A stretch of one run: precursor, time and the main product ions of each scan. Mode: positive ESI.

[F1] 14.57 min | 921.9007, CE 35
m/z	I(rel) %
131.0158	41
133.0857	100
139.1805	46
164.8320	57
196.1426	54
196.2102	49
309.8534	59
364.2605	57
877.0433	89

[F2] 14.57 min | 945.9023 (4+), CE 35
m/z	I(rel) %
173.4565	100
173.4660	68
236.4077	12
324.7397	11
350.9592	14
645.6154	13
646.4656	11
646.6215	25
648.6358	31
675.5113	12
826.4985	11
868.0924	12
1323.2684	11
1869.2089	12

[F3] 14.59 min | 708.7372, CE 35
m/z	I(rel) %
133.0864	2
227.2007	2
327.0800	7
383.1442	11
439.2066	19
495.2695	33
551.3320	16
607.3953	17
663.4583	23
691.4664	2
708.7428	100

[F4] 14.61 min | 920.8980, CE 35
m/z	I(rel) %
133.0856	100
177.1121	68
323.1787	38
357.3375	53
520.4094	29

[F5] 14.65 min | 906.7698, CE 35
m/z	I(rel) %
95.0854	44
107.0263	56
107.8796	60
109.9612	51
158.9622	72
202.2202	78
334.3671	90
536.9947	92
562.9302	78
606.5532	98
607.5573	100
672.3223	96
745.5069	88

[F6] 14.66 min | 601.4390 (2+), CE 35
m/z	I(rel) %
133.0854	82
173.4561	100
173.4657	92
177.1119	45
205.1732	20
221.1372	23
247.0578	22
250.3986	21
367.2575	20
416.2572	26
417.2612	31
431.2017	20
565.7371	22
796.9418	23

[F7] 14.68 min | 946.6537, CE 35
m/z	I(rel) %
114.8558	40
115.9200	39
133.0854	100
136.1422	42
264.9532	56
276.9930	61
333.8860	58
691.7249	59

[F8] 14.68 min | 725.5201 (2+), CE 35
m/z	I(rel) %
133.0854	27
147.3289	22
147.3384	23
147.3479	28
147.3580	64
147.3682	27
147.3769	29
147.3877	20
173.4576	100
173.4667	30
565.5793	20
727.6887	40
939.8570	22
1201.7546	20

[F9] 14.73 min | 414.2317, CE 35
m/z	I(rel) %
121.0646	16
232.2296	10
271.1533	19
273.0098	10
363.1575	11
414.2307	100

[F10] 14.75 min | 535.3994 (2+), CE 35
m/z	I(rel) %
133.0853	13
169.8573	6
173.4537	14
173.4627	100
175.4977	6
177.1111	8
282.2787	27
297.5345	7
417.6854	9
537.3380	19
537.5342	13
1050.0059	8
1056.7075	7
1059.9333	7

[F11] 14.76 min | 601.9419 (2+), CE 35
m/z	I(rel) %
133.0855	36
134.0889	7
159.4802	7
163.4579	6
173.4593	100
177.1118	13
203.7263	7
289.9527	7
343.2820	7
389.8938	7
415.4848	7
416.2567	12
417.2593	11
477.6220	8

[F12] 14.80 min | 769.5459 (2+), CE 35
m/z	I(rel) %
133.0855	74
173.4566	100
173.4661	68
177.1117	37
199.1249	15
221.1384	15
243.1510	11
341.3397	14
385.3664	11
761.0308	11
761.5323	14
769.5474	23
1124.8246	17
1301.9169	13

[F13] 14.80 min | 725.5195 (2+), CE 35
m/z	I(rel) %
133.0857	18
140.7368	6
149.7882	6
164.3031	6
173.4594	100
177.1117	12
185.7367	5
221.1373	7
302.3024	6
355.7879	10
356.2920	7
530.2653	7
774.3207	7
1439.1586	9

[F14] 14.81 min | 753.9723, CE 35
m/z	I(rel) %
89.0594	58
96.0746	38
108.8756	55
119.0175	58
126.1504	55
126.8831	53
133.0855	100
168.9141	64
232.2390	70
264.8584	79
278.7425	86
387.8275	78
406.1217	78

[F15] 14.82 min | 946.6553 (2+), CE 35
m/z	I(rel) %
173.4568	100
173.4664	63
173.5868	19
176.6691	22
178.6943	20
214.8719	20
222.5802	19
225.6345	21
269.9876	21
420.6184	21
622.2713	31
787.7728	25
1135.6116	27
1348.6344	25

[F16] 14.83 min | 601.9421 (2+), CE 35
m/z	I(rel) %
133.0854	61
147.3426	19
147.3529	21
147.3625	43
147.3724	19
173.4588	100
177.1117	22
213.0922	13
245.1882	15
377.8050	17
408.8400	17
417.2599	30
667.3203	18
795.7467	16

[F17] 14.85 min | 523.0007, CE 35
m/z	I(rel) %
89.0593	100
97.8807	58
133.0858	70
157.2033	71
175.8107	63
426.1897	70

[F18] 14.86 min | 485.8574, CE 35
m/z	I(rel) %
89.0594	100
133.0856	53
358.7943	31

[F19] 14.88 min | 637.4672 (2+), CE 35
m/z	I(rel) %
133.0856	11
173.3185	7
173.4586	100
173.4680	14
191.5560	7
204.2730	7
233.1923	7
300.0638	8
334.4337	8
464.3097	8
604.5355	20
806.5740	8
976.7584	8
1118.4707	9

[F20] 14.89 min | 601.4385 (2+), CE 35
m/z	I(rel) %
133.0854	100
134.0889	16
136.7796	14
152.0992	14
173.4575	83
173.4664	41
177.1118	34
195.7219	17
197.5716	14
242.7505	19
259.5302	17
397.6887	19
417.2578	38
722.9138	21

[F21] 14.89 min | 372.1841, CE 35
m/z	I(rel) %
71.9366	8
73.0280	11
89.0593	11
92.8808	9
106.0648	18
139.9014	8
161.0450	8
219.1918	9
224.0460	9
274.2356	9
275.8500	8
279.7595	10
372.1843	100

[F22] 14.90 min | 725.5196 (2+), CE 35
m/z	I(rel) %
133.0856	15
162.1490	9
173.4577	100
173.4669	25
177.1115	10
186.1789	12
188.1476	9
222.1420	10
234.6679	9
234.8469	10
248.2311	9
297.2482	11
379.4742	11
727.6937	17

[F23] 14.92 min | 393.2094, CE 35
m/z	I(rel) %
80.9476	49
100.0146	20
102.8966	21
116.8629	22
170.0849	25
233.9528	27
393.2100	100

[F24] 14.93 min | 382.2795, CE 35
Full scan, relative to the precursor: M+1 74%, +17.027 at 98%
m/z	I(rel) %
66.2369	11
71.9496	11
80.9476	23
97.3019	11
142.2930	13
147.3348	16
147.3430	19
147.3537	36
147.3636	37
147.3733	18
147.3828	21
173.4610	100
236.2768	14
335.4760	13

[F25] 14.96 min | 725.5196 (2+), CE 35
m/z	I(rel) %
133.0855	73
134.0889	12
173.4546	48
173.4644	100
177.1116	31
221.1380	14
294.0104	11
443.4530	11
475.9644	13
573.2971	11
595.1366	11
727.0240	14
809.1354	12
1256.4178	12

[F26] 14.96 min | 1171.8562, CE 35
m/z	I(rel) %
160.9777	61
202.8686	66
319.2710	71
331.2409	83
338.8282	82
395.3609	90
437.5036	91
442.0191	82
525.6281	86
658.2339	87
696.2271	82
924.0200	94
1016.0872	100
1171.8419	81

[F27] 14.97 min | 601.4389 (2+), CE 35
m/z	I(rel) %
133.0854	57
167.0392	11
173.4560	100
173.4657	85
177.1115	17
217.4470	13
256.7723	13
349.9753	11
417.2588	31
481.1060	14
631.3973	12
661.6534	14
749.7192	13
949.9843	13

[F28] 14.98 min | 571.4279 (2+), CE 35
m/z	I(rel) %
133.0856	58
135.0899	9
173.1909	10
173.4581	100
173.4667	34
177.1114	25
221.1373	10
283.1742	11
350.4809	10
371.2265	15
373.2332	24
554.3500	13
555.4346	19
573.3630	46

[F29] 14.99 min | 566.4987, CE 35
m/z	I(rel) %
89.0595	92
95.0680	65
106.8530	63
114.9653	63
117.1203	64
255.2353	74
282.2789	100
311.2923	92
321.9817	80
340.8903	76
431.0853	73

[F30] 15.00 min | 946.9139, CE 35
m/z	I(rel) %
109.1117	10
134.9000	11
150.8087	13
163.0475	15
164.9307	12
317.9306	16
391.9478	15
431.3430	17
630.4344	17
647.6327	100
673.6468	28

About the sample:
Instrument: Obitrap ID-X Tribrid
Run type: pooled QC
Method: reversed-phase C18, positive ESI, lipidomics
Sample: material: Bone
Dataset: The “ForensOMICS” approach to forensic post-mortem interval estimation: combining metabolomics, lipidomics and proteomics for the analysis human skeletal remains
